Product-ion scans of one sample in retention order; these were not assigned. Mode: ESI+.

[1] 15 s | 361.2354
**> 50 %** 361.2364
**5–20 %** 90.9752, 158.9637
**≤ 5 %** 249.1095

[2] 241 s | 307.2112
**> 50 %** 171.0139
**20–50 %** 121.0122, 137.0082, 153.0019, 155.0179
**5–20 %** 138.0063, 172.0133, 173.0119, 239.1123

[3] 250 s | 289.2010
**> 50 %** 153.0036, 171.0134
**20–50 %** 121.0128, 137.0075, 155.0185
**5–20 %** 118.9967, 138.0069, 156.9997, 172.0121, 173.0094

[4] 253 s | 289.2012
**> 50 %** 137.0084, 155.0182, 171.0135
**20–50 %** 121.0118, 153.0024
**5–20 %** 118.9961, 139.0223, 154.0026, 156.9978, 172.0127

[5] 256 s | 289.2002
**> 50 %** 137.0074, 171.0130
**20–50 %** 121.0121, 153.0027, 155.0189, 172.0152
**5–20 %** 122.0120, 138.0091, 156.9981, 173.0148

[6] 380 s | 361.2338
**> 50 %** 361.2340
**5–20 %** 95.0138, 107.0850

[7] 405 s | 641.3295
**> 50 %** 641.3320
**20–50 %** 639.3133
**5–20 %** 197.0777, 211.0928, 215.1045, 419.1995, 583.2554, 585.2667, 613.3415, 614.3300

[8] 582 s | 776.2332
**> 50 %** 355.0694
**20–50 %** 223.0630, 285.0083, 299.0609, 356.0701, 359.0284, 371.1012
**5–20 %** 357.0688, 360.0291, 429.0882

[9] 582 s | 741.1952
**> 50 %** 299.0613
**20–50 %** 167.0555, 239.0936, 281.0515, 300.0607, 359.0273, 415.0364
**5–20 %** 149.0438, 344.9761, 355.0695

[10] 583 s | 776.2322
**> 50 %** 355.0695
**20–50 %** 223.0632, 285.0084, 299.0611, 356.0700, 357.0677, 359.0279, 371.1006, 429.0871
**5–20 %** 225.0426

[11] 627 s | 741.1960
**> 50 %** 299.0611, 359.0279
**20–50 %** 149.0436, 167.0541, 239.0949, 281.0500, 300.0619, 415.0358
**5–20 %** 225.0423, 355.0689

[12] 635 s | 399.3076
**> 50 %** 399.3082
**5–20 %** 121.0664
**≤ 5 %** 93.0691, 165.0888, 195.1002

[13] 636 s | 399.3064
**> 50 %** 399.3091
**5–20 %** 121.0640, 165.0933, 233.1904, 271.1519
**≤ 5 %** 123.0401, 197.0748, 209.0817, 397.2266

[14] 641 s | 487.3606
**> 50 %** 487.3609
**≤ 5 %** 89.0582, 123.0799, 149.0968, 197.0812, 239.1269, 485.3552

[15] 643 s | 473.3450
**> 50 %** 473.3458
**5–20 %** 197.0738, 241.1461, 471.2886, 471.3290

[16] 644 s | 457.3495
**> 50 %** 457.3504
**5–20 %** 123.0415, 137.0573, 197.0790
**≤ 5 %** 209.0760

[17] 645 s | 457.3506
**> 50 %** 457.3502
**5–20 %** 109.1014, 123.0436, 137.0537, 455.3446

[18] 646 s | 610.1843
**> 50 %** 355.0695
**20–50 %** 167.0540, 239.0950, 285.0098, 299.0612, 356.0707
**5–20 %** 149.0450, 221.0845, 240.0947, 357.0660

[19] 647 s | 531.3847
**> 50 %** 531.3865
**5–20 %** 123.0415
**≤ 5 %** 529.3668, 529.4493

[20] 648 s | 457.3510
**> 50 %** 457.3528
**5–20 %** 123.0413, 209.0758, 307.1542, 325.1604, 455.3402
**≤ 5 %** 181.0827

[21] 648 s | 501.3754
**> 50 %** 501.3777
**5–20 %** 123.0419
**≤ 5 %** 137.0944, 181.0835, 191.0663

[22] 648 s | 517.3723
**> 50 %** 517.3689
**5–20 %** 123.0426, 197.0782, 223.1004, 237.1096, 347.1774, 515.3461

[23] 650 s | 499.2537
**> 50 %** 123.0420, 181.0838, 235.1302, 255.1203, 295.1507
**20–50 %** 89.0593, 197.0828, 223.1012, 237.1061, 269.1347

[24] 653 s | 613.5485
**> 50 %** 613.5507
**20–50 %** 611.5228
**5–20 %** 237.1089, 611.3160
**≤ 5 %** 177.0902, 195.0989, 197.0814, 253.1056, 415.2500, 610.5928

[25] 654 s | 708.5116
**> 50 %** 495.2661, 551.3285, 607.3909, 663.4561
**20–50 %** 552.3315, 608.3935, 664.4529, 708.5118
**5–20 %** 496.2716, 639.4981

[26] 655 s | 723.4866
**> 50 %** 551.3292, 607.3920, 685.4355
**20–50 %** 495.2661, 552.3339, 608.3958, 663.4523, 664.4583, 686.4406
**5–20 %** 496.2698

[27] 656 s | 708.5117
**> 50 %** 495.2696, 551.3287, 607.3924, 663.4542
**20–50 %** 496.2705, 552.3320, 608.3912, 664.4554, 708.5063
**5–20 %** 639.4960

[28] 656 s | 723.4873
**> 50 %** 495.2668, 551.3291, 685.4345
**20–50 %** 607.3908, 663.4572, 686.4394
**5–20 %** 496.2665, 552.3318, 608.3922, 664.4574

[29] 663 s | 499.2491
**> 50 %** 123.0421, 197.0786, 237.1099
**20–50 %** 113.0576, 121.0640, 207.0975, 221.1172, 223.0936, 295.1425

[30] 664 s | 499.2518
**> 50 %** 123.0400, 197.0745, 223.0899, 255.1182
**20–50 %** 133.0849, 179.0704, 195.0996, 249.1091, 295.1457, 497.2682

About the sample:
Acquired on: maXis
Run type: blank
Project: Urine Storage Study 5.16.22
